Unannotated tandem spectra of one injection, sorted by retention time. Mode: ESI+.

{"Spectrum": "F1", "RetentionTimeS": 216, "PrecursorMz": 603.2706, "moz": [227.060, 245.071, 246.076, 263.082, 264.086, 281.093, 303.137, 415.166, 416.170, 417.167, 419.167, 433.177], "ab": [20, 48, 4, 65, 6, 7, 5, 100, 22, 7, 6, 7]}

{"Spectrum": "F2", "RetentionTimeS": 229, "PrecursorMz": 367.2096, "moz": [81.070, 84.081, 95.091, 105.070, 110.066, 119.085, 124.076, 126.091, 131.086, 132.081, 138.057, 138.091, 145.105, 152.071, 161.097, 163.114, 166.088, 180.065, 194.081, 231.150, 247.090, 333.192, 348.219, 349.184, 349.216, 365.194, 365.248, 367.210], "ab": [7, 12, 7, 8, 8, 15, 12, 9, 7, 11, 16, 9, 9, 12, 7, 9, 8, 68, 12, 7, 11, 7, 8, 8, 10, 36, 14, 100]}

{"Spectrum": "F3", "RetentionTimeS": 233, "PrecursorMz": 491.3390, "moz": [105.069, 107.085, 109.101, 119.085, 133.102, 145.100, 147.118, 159.118, 173.133, 175.149, 187.148, 189.022, 189.127, 193.159, 194.162, 199.149, 201.163, 207.033, 225.046, 251.070, 326.233, 339.093, 395.128, 413.141, 423.124, 441.140, 459.144, 489.257], "ab": [18, 13, 19, 28, 14, 22, 30, 22, 24, 51, 17, 40, 14, 82, 12, 16, 13, 49, 30, 15, 11, 20, 17, 20, 100, 12, 13, 16]}

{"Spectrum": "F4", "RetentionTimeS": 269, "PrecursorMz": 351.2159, "moz": [81.069, 84.081, 93.069, 95.084, 117.070, 119.086, 121.066, 121.104, 123.078, 133.101, 135.119, 141.072, 145.099, 147.115, 153.097, 164.072, 168.093, 179.068, 179.103, 185.091, 286.187, 288.198, 289.145, 316.188, 335.228, 349.200, 349.257, 351.216], "ab": [5, 7, 8, 8, 6, 8, 5, 10, 8, 6, 5, 5, 6, 9, 5, 6, 5, 5, 6, 5, 5, 5, 5, 7, 5, 18, 6, 100]}

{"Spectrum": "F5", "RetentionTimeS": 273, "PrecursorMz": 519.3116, "moz": [101.059, 121.101, 159.116, 163.114, 171.118, 173.130, 187.112, 189.161, 195.117, 197.134, 232.134, 233.119, 235.134, 246.116, 269.140, 382.243, 400.253, 401.251, 404.278, 418.261, 475.316, 476.324, 501.300, 502.289, 516.301, 517.285, 517.326, 519.315], "ab": [4, 4, 8, 5, 4, 5, 4, 4, 4, 4, 5, 4, 4, 4, 5, 16, 19, 5, 7, 7, 10, 4, 12, 6, 6, 18, 8, 100]}

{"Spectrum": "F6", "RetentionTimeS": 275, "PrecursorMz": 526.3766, "moz": [84.081, 123.042, 133.104, 135.084, 144.098, 147.118, 315.053, 316.060, 331.082, 332.087, 349.188, 462.299, 463.277, 464.272, 480.334, 506.340, 508.364, 509.296, 523.290, 524.294, 524.366, 526.378], "ab": [2, 2, 2, 2, 2, 2, 4, 2, 41, 7, 2, 2, 2, 2, 4, 2, 2, 2, 30, 19, 7, 100]}

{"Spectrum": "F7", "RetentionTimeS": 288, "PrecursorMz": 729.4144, "moz": [269.107, 287.119, 305.129, 306.132, 351.214, 499.261, 500.266, 501.271, 501.325, 517.276, 727.452], "ab": [10, 22, 47, 8, 11, 100, 23, 7, 6, 6, 5]}

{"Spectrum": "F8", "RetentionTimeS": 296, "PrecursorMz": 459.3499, "moz": [95.086, 105.070, 107.085, 119.086, 121.102, 131.087, 133.064, 133.099, 145.101, 147.118, 149.132, 157.100, 159.117, 160.100, 161.134, 171.117, 173.133, 175.149, 177.163, 187.150, 189.165, 191.144, 199.147, 201.164, 249.149, 295.152, 441.340, 457.298], "ab": [40, 66, 61, 71, 76, 54, 44, 66, 100, 47, 71, 39, 96, 35, 53, 40, 91, 54, 48, 89, 48, 46, 62, 35, 37, 36, 33, 79]}

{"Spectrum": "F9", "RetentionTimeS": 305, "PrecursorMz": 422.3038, "moz": [79.053, 81.067, 87.045, 91.054, 93.069, 105.071, 107.085, 109.100, 119.086, 121.100, 128.079, 131.087, 133.103, 135.116, 145.100, 146.093, 147.118, 149.132, 157.100, 159.117, 161.131, 163.148, 171.116, 173.135, 175.149, 185.133, 277.218, 406.263], "ab": [9, 10, 8, 10, 14, 8, 12, 6, 13, 22, 6, 6, 8, 15, 9, 100, 14, 12, 9, 13, 6, 6, 6, 6, 8, 6, 16, 14]}

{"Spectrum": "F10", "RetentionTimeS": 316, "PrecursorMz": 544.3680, "moz": [81.070, 83.047, 107.085, 131.089, 135.117, 145.101, 147.117, 151.076, 158.106, 161.132, 163.072, 165.094, 181.086, 216.119, 218.122, 275.204, 277.215, 345.205, 426.307, 444.316, 501.355, 525.352, 526.314, 527.335, 541.320, 542.290, 542.346, 544.367], "ab": [2, 2, 4, 2, 3, 3, 3, 3, 2, 3, 2, 2, 2, 2, 2, 2, 2, 2, 7, 3, 2, 3, 2, 3, 7, 4, 7, 100]}

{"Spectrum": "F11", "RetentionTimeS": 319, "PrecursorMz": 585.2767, "moz": [81.067, 107.085, 109.065, 123.043, 123.081, 123.116, 133.101, 135.117, 144.101, 145.103, 147.119, 149.097, 159.118, 171.119, 185.133, 193.122, 209.075, 333.207, 547.309, 555.260, 556.262, 563.325, 582.340, 582.376, 582.408, 583.276, 583.356, 585.274], "ab": [7, 5, 4, 5, 4, 4, 5, 5, 9, 6, 6, 5, 5, 4, 6, 5, 4, 5, 4, 8, 4, 6, 7, 6, 6, 10, 20, 100]}

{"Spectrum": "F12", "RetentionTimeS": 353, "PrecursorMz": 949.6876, "moz": [121.103, 133.101, 177.165, 178.170, 189.166, 201.165, 203.181, 219.176, 245.156, 263.167, 313.255, 357.249, 393.316, 395.336, 396.342, 411.330, 412.329, 421.316, 425.344, 437.345, 439.325, 440.330, 455.319, 455.357, 457.337, 458.339, 459.343, 497.330], "ab": [12, 5, 67, 10, 15, 5, 10, 6, 6, 6, 7, 7, 7, 18, 6, 14, 6, 9, 5, 6, 51, 17, 7, 5, 100, 29, 8, 18]}

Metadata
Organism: Ceratotherium simum simum
Acquired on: maXis
Preparation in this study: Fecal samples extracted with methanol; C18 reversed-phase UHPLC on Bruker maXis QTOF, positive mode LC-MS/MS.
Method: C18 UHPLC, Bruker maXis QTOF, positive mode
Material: feces
Extract: methanol
Project: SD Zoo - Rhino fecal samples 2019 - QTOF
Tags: rhino, transition, fecal metabolome
